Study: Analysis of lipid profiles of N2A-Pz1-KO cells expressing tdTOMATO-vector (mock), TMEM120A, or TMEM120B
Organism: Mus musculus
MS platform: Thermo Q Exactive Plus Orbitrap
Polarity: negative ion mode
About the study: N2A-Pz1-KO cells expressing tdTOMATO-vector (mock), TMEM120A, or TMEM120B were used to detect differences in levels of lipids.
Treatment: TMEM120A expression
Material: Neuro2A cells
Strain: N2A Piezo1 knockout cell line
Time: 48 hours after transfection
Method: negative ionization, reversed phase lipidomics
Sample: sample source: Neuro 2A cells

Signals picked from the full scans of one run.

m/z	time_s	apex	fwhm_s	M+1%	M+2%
668.5553	882	1.1e5	15	-	-
1046.5731	882	1.0e5	10	-	-
766.5717	882	9.5e4	11	-	-
742.6571	882	7.3e4	7	-	-
427.0538	882	6.2e4	11	-	-
745.6126	882	5.4e4	5	-	-
499.4518	882	5.3e4	7	-	-
581.5625	883	1.6e5	9	56	-
866.6304	883	9.4e4	14	-	-
1128.6009	883	7.3e4	8	-	-
366.2707	883	4.9e4	4	-	-
742.6346	883	2.5e5	12	-	-
899.7251	883	1.0e5	14	82	-
915.6912	883	8.9e4	16	-	-
910.6929	883	7.9e4	15	-	-
353.3424	883	5.5e4	7	-	-
1127.5660	883	5.3e4	5	-	-
507.5144	884	2.8e5	22	49	-
667.5517	884	2.5e5	14	-	-
685.4647	884	1.0e5	15	100	-
888.0975	884	9.0e4	11	103	-
620.5899	884	7.4e4	4	-	-
600.5591	884	5.8e4	4	-	-
912.7083	884	5.4e4	4	-	-
996.7751	884	1.1e5	11	54	-
279.2330	884	1.1e5	252	-	-
685.6033	884	1.0e5	9	-	-
879.6477	884	9.3e4	16	-	-
875.0862	884	5.2e4	3	-	-
685.5638	885	2.5e5	23	-	-
658.5716	885	1.9e5	9	51	-
622.5784	885	9.2e4	10	-	-
691.5664	885	8.1e4	12	-	-
1011.7108	885	7.1e4	11	-	-
524.4682	885	2.2e5	11	-	-
984.6924	885	2.2e5	11	-	-
802.6260	885	1.3e5	11	-	-
765.6274	885	8.5e4	12	-	-
655.5986	885	6.1e4	15	-	-
761.7781	885	4.7e4	2	-	-
762.6250	885	4.7e4	6	-	-
698.9741	886	1.5e5	9	-	-
683.6300	886	1.1e5	10	-	-
718.5855	886	8.8e4	9	-	-
621.4739	886	7.4e4	18	-	-
687.5579	886	6.5e4	10	-	-
665.6287	886	5.6e4	4	-	-
298.1562	886	4.7e4	10	-	-
964.7052	886	1.5e5	15	66	-
686.5670	886	1.2e5	23	-	-
620.5994	886	1.0e5	10	-	-
568.4949	886	7.7e4	11	-	-
460.3300	886	5.5e4	6	-	-
885.5527	886	4.7e4	6	-	-
621.5937	887	3.2e5	13	-	-
789.7725	887	1.3e5	12	59	-
749.5913	887	9.4e4	11	66	-
931.6785	887	9.4e4	17	44	-
990.8156	887	9.4e4	14	54	-
874.6941	887	8.1e4	12	-	-
848.6780	887	7.8e4	12	-	-
712.5823	887	6.9e4	8	-	-
659.5301	887	6.5e4	7	-	-
768.5887	887	6.3e4	8	-	-
1021.7871	887	5.3e4	7	-	-
699.5600	887	2.6e5	9	51	-
717.5681	887	2.1e5	11	48	-
995.7717	887	1.9e5	10	-	-
646.6047	887	1.7e5	10	-	-
905.6632	887	1.6e5	14	54	-
952.7071	887	1.4e5	19	73	-
727.6097	887	8.1e4	7	-	-
658.5503	887	7.2e4	7	-	-
749.5762	887	6.9e4	13	-	-
431.3369	887	6.6e4	29	-	-
882.6237	887	5.5e4	6	-	-
631.5076	888	3.4e5	10	34	37
684.5887	888	2.4e5	9	60	-
880.6842	888	1.5e5	12	64	-
878.6442	888	1.3e5	13	-	-
985.6957	888	1.2e5	13	-	-
698.4726	888	1.1e5	15	-	-
904.6611	888	1.1e5	9	-	-
686.4715	888	8.7e4	15	-	-
690.6421	888	7.8e4	8	-	-
777.6272	888	7.5e4	11	-	-
990.7206	888	7.5e4	14	-	-
412.2856	888	7.4e4	12	-	-
647.6184	888	7.1e4	13	-	-
622.5971	888	1.2e5	14	-	-
711.4796	888	1.0e5	11	-	-
525.4707	888	9.9e4	9	-	-
735.6070	888	5.6e4	7	-	-
755.6068	889	2.9e5	16	-	-
693.5692	889	2.5e5	14	53	-
681.5259	889	1.3e5	10	-	-
1010.7073	889	1.1e5	12	-	-
772.6250	889	1.0e5	9	57	-
778.5672	889	8.0e4	8	-	-
702.5340	889	7.8e4	8	-	-
887.7249	889	6.6e4	12	-	-
531.4391	889	6.4e4	7	-	-
270.2519	889	6.0e4	9	-	-
411.3479	889	5.4e4	8	-	-
783.5954	889	5.4e4	7	-	-
889.1014	889	5.3e4	6	-	-
924.7070	889	4.7e4	5	-	-
806.6006	889	1.8e5	9	50	-
728.5489	889	5.6e4	7	-	-
991.7235	889	4.9e4	3	-	-
289.0310	889	4.8e4	5	-	-
826.6347	890	3.8e5	13	51	-
741.6257	890	3.3e5	11	-	-
708.5440	890	1.3e5	10	-	-
711.5789	890	1.2e5	28	-	-
711.9815	890	9.5e4	14	-	-
613.5417	890	8.1e4	11	-	-
492.8887	890	6.7e4	128	-	-
610.5783	890	5.8e4	5	-	-
646.6155	890	1.7e5	11	-	-
756.6104	890	1.4e5	16	-	-
657.5473	890	1.2e5	10	-	-
767.5861	890	1.1e5	11	-	-
664.6245	890	8.9e4	11	-	-
978.7212	890	7.2e4	13	-	-
698.5637	890	6.6e4	8	-	-
639.6296	891	1.3e5	11	-	-
732.6518	891	1.1e5	11	56	-
671.5944	891	7.4e4	7	-	-
505.4986	891	6.5e4	4	-	-
725.5750	891	2.3e5	11	-	-
686.9742	891	8.5e4	8	-	-
636.5933	891	7.2e4	16	-	-
467.3030	891	5.2e4	4	-	-
954.7214	892	1.9e5	16	-	-
700.3254	892	1.1e5	9	-	-
698.6152	892	1.0e5	10	-	-
297.2434	892	9.4e4	314	-	-
719.5855	892	8.2e4	15	-	-
890.6881	892	7.4e4	10	-	-
589.4967	892	7.1e4	7	-	-
895.2639	892	6.0e4	12	-	-
1121.8189	892	5.1e4	3	-	-
521.5300	893	3.9e5	14	41	-
684.5436	893	3.3e5	11	40	-
743.5838	893	2.9e5	10	59	-
958.6178	893	2.7e5	9	48	-
1074.6066	893	2.5e5	9	58	-
428.8736	893	2.3e5	468	-	-
760.3478	893	1.7e5	9	-	-
1158.6035	893	1.7e5	9	51	-
519.5143	893	1.6e5	14	50	-
670.5907	893	1.2e5	9	-	-
1127.5661	893	8.1e4	10	-	-
461.0146	893	5.0e4	8	-	-
1042.6220	893	4.8e4	3	-	-
699.4801	893	3.8e5	17	88	-
1031.5910	893	2.4e5	9	-	-
534.5331	893	1.4e5	11	-	-
1155.5965	893	1.4e5	10	63	-
726.5784	893	1.3e5	9	-	-
660.5223	893	1.2e5	14	-	-
760.7658	893	1.1e5	10	-	-
1033.5889	893	9.5e4	11	-	-
682.6379	893	9.4e4	8	-	-
944.6982	893	6.0e4	11	-	-
312.2908	894	3.0e5	10	-	-
475.4519	894	2.5e5	10	34	-
697.6114	894	2.2e5	8	-	-
761.6291	894	1.6e5	9	-	-
1118.6550	894	1.2e5	10	-	-
684.5772	894	8.8e4	7	-	-
865.6687	894	8.3e4	15	-	-
1133.6460	894	7.7e4	6	-	-
931.5971	894	6.3e4	7	-	-
1047.5851	894	5.6e4	6	-	-
864.6656	894	5.2e4	9	-	-
876.6519	894	9.8e4	9	-	-
868.6450	894	7.0e4	9	-	-
318.9046	894	4.8e4	8	-	-
1032.5943	895	1.3e5	8	-	-
288.9942	895	1.2e5	330	-	-
721.6553	895	9.0e4	11	-	-
770.6045	895	8.0e4	8	-	-
431.3369	895	5.1e4	4	-	-
713.5737	895	9.6e4	10	55	-
689.5737	895	9.3e4	12	-	-
751.5925	895	9.2e4	8	-	-
297.2798	895	5.9e4	257	-	-
533.5298	896	3.4e5	12	-	-
712.4874	896	3.2e5	17	114	-
430.8707	896	1.9e5	331	-	-
1117.6515	896	1.8e5	11	-	-
257.2398	896	1.0e5	43	-	-
667.6355	896	9.7e4	8	-	-
726.6624	896	8.9e4	13	48	-
942.7213	896	7.8e4	11	-	-
640.6332	896	6.6e4	8	-	-
724.4869	896	5.8e4	11	-	-
950.7262	896	5.5e4	10	-	-
760.6263	896	2.8e5	11	-	-
916.7039	896	2.0e5	15	-	-
683.5407	896	1.8e5	10	-	-
710.5591	896	1.7e5	9	49	-
437.4363	896	1.5e5	10	43	-
1023.8023	896	1.4e5	9	59	-
769.6014	896	1.4e5	11	-	-
955.7255	896	1.1e5	12	-	-
615.5131	896	8.9e4	11	-	-
880.6602	896	8.2e4	12	-	-
891.6848	896	7.3e4	17	-	-
313.2941	896	7.2e4	12	-	-
443.0664	896	6.8e4	33	-	-
353.3424	896	5.7e4	36	-	-
267.1437	896	4.7e4	9	-	-
463.4518	897	1.8e5	9	34	-
720.6518	897	1.7e5	11	-	-
465.3072	897	1.1e5	61	-	-
429.0505	897	1.0e5	98	-	-
986.7075	897	8.6e4	12	-	-
432.8677	897	8.4e4	348	-	-
669.5671	897	7.2e4	13	-	-
814.6351	897	6.7e4	8	-	-
685.5364	897	6.7e4	5	-	-
964.7627	897	6.5e4	6	-	-
846.6825	897	6.0e4	4	-	-
761.3509	897	5.8e4	8	-	-
1017.6578	897	5.1e4	9	-	-
885.5527	897	5.0e4	5	-	-
759.7624	897	1.9e5	10	-	-
819.8303	897	1.7e5	9	71	-
995.6149	897	1.2e5	12	-	-
1041.6197	897	9.9e4	7	-	-
915.7278	897	9.8e4	15	-	-
204.9404	897	5.0e4	32	-	-
366.2706	897	4.9e4	7	-	-
695.5844	898	1.5e5	11	52	-
812.6557	898	1.3e5	12	49	-
233.1547	898	1.3e5	58	-	-
431.0478	898	7.3e4	57	-	-
651.6131	898	3.3e5	10	-	-
723.5718	898	2.1e5	8	56	-
459.3267	898	1.9e5	455	-	-
640.5599	898	1.4e5	9	-	-
970.7135	898	7.1e4	8	-	-
1188.2065	898	7.1e4	4	-	-
616.5164	898	5.3e4	5	-	-
666.5755	898	5.0e4	8	-	-
690.5773	898	4.8e4	3	-	-
914.7243	899	1.8e5	13	-	-
847.8636	899	1.5e5	8	66	-
917.7073	899	1.3e5	14	-	-
996.6180	899	8.7e4	10	-	-
627.5205	899	7.2e4	13	-	-
908.6770	899	7.0e4	13	-	-
696.5439	899	6.5e4	5	-	-
1135.8341	899	6.1e4	14	-	-
701.5139	899	5.4e4	8	-	-
849.6009	899	5.2e4	12	-	-
688.6118	899	4.8e4	5	-	-
831.8191	899	1.2e5	6	49	-
597.5570	899	1.0e5	12	-	-
465.0088	899	9.3e4	32	-	-
1149.3456	899	9.1e4	10	-	-
623.1152	899	8.7e4	11	61	-
570.5386	899	8.7e4	10	-	-
901.7406	899	8.0e4	11	-	-
1014.7309	899	7.7e4	16	-	-
611.6008	899	7.2e4	13	-	-
427.0538	899	7.2e4	80	-	-
639.5568	900	3.0e5	11	-	-
648.6208	900	1.9e5	4	44	-
852.6534	900	1.7e5	10	58	-
830.6562	900	1.6e5	10	-	-
550.5644	900	1.2e5	19	-	-
665.5719	900	1.0e5	12	-	-
695.5410	900	6.4e4	12	-	-
285.9997	900	6.4e4	36	-	-
595.5417	900	5.7e4	32	-	-
808.6151	900	1.8e5	10	64	-
501.4674	900	9.1e4	9	-	-
714.6348	900	6.9e4	10	-	-
228.2049	900	4.9e4	6	-	-
785.6283	900	4.8e4	2	-	-
733.5997	901	2.6e5	12	54	-
700.4853	901	2.0e5	23	64	-
259.9993	901	1.8e5	485	-	-
906.6759	901	1.8e5	17	-	-
725.4949	901	1.8e5	10	84	-
790.6562	901	1.1e5	9	48	-
602.5653	901	1.0e5	10	-	-
1129.5940	901	9.9e4	8	76	-
652.6160	901	8.1e4	8	-	-
1150.3514	901	7.4e4	10	-	-
855.6714	901	5.9e4	13	-	-
904.8726	901	5.4e4	6	-	-
743.6415	901	2.7e5	10	65	-
907.6785	901	1.7e5	15	-	-
653.5833	901	8.5e4	8	-	-
686.6041	902	3.5e5	11	49	-
648.6308	902	1.8e5	9	46	-
638.6286	902	1.7e5	14	-	-
1136.8406	902	1.0e5	7	-	-
1148.8419	902	8.7e4	11	-	-
966.7206	902	7.5e4	11	-	-
788.9775	902	7.2e4	25	-	-
651.9121	902	5.9e4	60	-	-
907.7134	902	5.7e4	6	-	-
1025.8177	902	1.8e5	10	-	-
693.6615	902	1.0e5	9	-	-
780.5836	902	8.2e4	13	-	-
239.0957	902	7.7e4	139	-	-
737.6422	902	7.3e4	8	-	-
822.2876	902	5.1e4	5	-	-
1038.7378	902	5.1e4	9	-	-
315.2288	902	5.0e4	70	-	-
734.6674	903	3.0e5	11	51	-
1012.7230	903	2.1e5	15	71	-
992.7361	903	1.7e5	17	75	-
1149.8481	903	1.0e5	4	-	-
878.6675	903	8.3e4	11	-	-
549.5611	903	2.7e5	19	-	-
676.6265	903	2.5e5	10	54	-
288.9977	903	9.6e4	124	-	-
980.7361	903	6.2e4	15	-	-
793.6584	903	4.8e4	6	-	-
745.5992	904	8.4e4	9	56	-
721.5995	904	7.4e4	11	-	-
1162.3529	904	6.5e4	7	80	-
910.6542	904	5.3e4	4	-	-
792.5569	904	5.0e4	5	-	-
933.6934	904	2.6e5	17	49	-
692.6575	904	2.5e5	9	-	-
664.6246	904	7.5e4	10	-	-
289.0305	904	7.1e4	253	-	-
739.6096	904	6.7e4	11	-	-
343.2853	904	6.0e4	37	-	-
736.6740	904	5.8e4	4	-	-
879.6705	904	5.1e4	3	-	-
477.0275	904	4.8e4	34	-	-
618.5320	905	8.3e4	6	-	-
982.7520	905	7.0e4	17	-	-
642.5762	905	6.2e4	11	-	-
1118.2924	905	4.9e4	3	-	-
714.4995	905	1.7e5	18	-	-
681.6782	905	1.1e5	10	-	-
1026.8208	905	1.1e5	11	-	-
257.2398	905	1.1e5	12	-	-
771.6170	905	9.0e4	9	-	-
513.4441	905	8.7e4	10	40	-
959.7112	905	5.8e4	18	-	-
409.4050	905	5.2e4	20	-	-
652.5884	905	5.0e4	5	-	-
909.6758	905	4.8e4	7	-	-
659.5386	906	1.4e5	10	62	40
723.6714	906	1.0e5	10	-	-
854.6679	906	9.1e4	13	-	-
688.5552	906	5.5e4	9	-	-
645.5614	907	1.6e5	10	-	-
726.5027	907	1.9e5	16	99	-
711.6069	907	1.6e5	9	-	-
641.5729	907	1.5e5	9	-	-
685.5562	907	1.2e5	10	-	-
667.6608	907	7.1e4	11	-	-
728.5155	907	6.4e4	23	-	-
679.6008	907	6.0e4	8	-	-
703.5894	907	5.2e4	9	-	-
637.6250	908	3.4e5	16	-	-
290.9688	908	1.4e5	100	-	-
617.5288	908	1.4e5	12	-	-
686.5592	908	1.1e5	11	-	-
665.6566	908	6.9e4	11	-	-
932.6897	908	5.2e4	7	-	-
559.4711	908	1.1e5	10	44	-
814.6715	908	1.0e5	11	-	-
646.5648	908	9.1e4	10	-	-
834.6608	908	8.9e4	12	-	-
788.6565	908	7.3e4	10	-	-
547.5456	908	5.9e4	16	-	-
682.6814	908	5.6e4	11	-	-
701.4950	909	1.2e5	16	70	-
722.6677	909	2.1e5	10	-	-
667.5880	909	2.0e5	11	44	-
801.8088	909	1.4e5	10	64	-
944.7373	909	1.1e5	17	-	-
267.1437	909	5.4e4	74	-	-
983.7551	909	5.1e4	17	-	-
561.5617	910	1.6e5	12	42	-
917.7438	910	1.5e5	15	-	-
712.5746	910	9.9e4	10	-	-
738.5896	910	6.5e4	8	-	-
815.6747	910	6.1e4	12	-	-
563.5773	910	3.2e5	13	46	-
643.5440	910	1.2e5	11	62	-
715.0036	910	1.0e5	17	67	-
293.1793	910	6.6e4	135	-	-
754.6959	910	6.1e4	11	-	-
289.0341	910	5.6e4	72	-	-
711.6723	910	5.1e4	8	-	-
653.6472	911	7.8e4	10	-	-
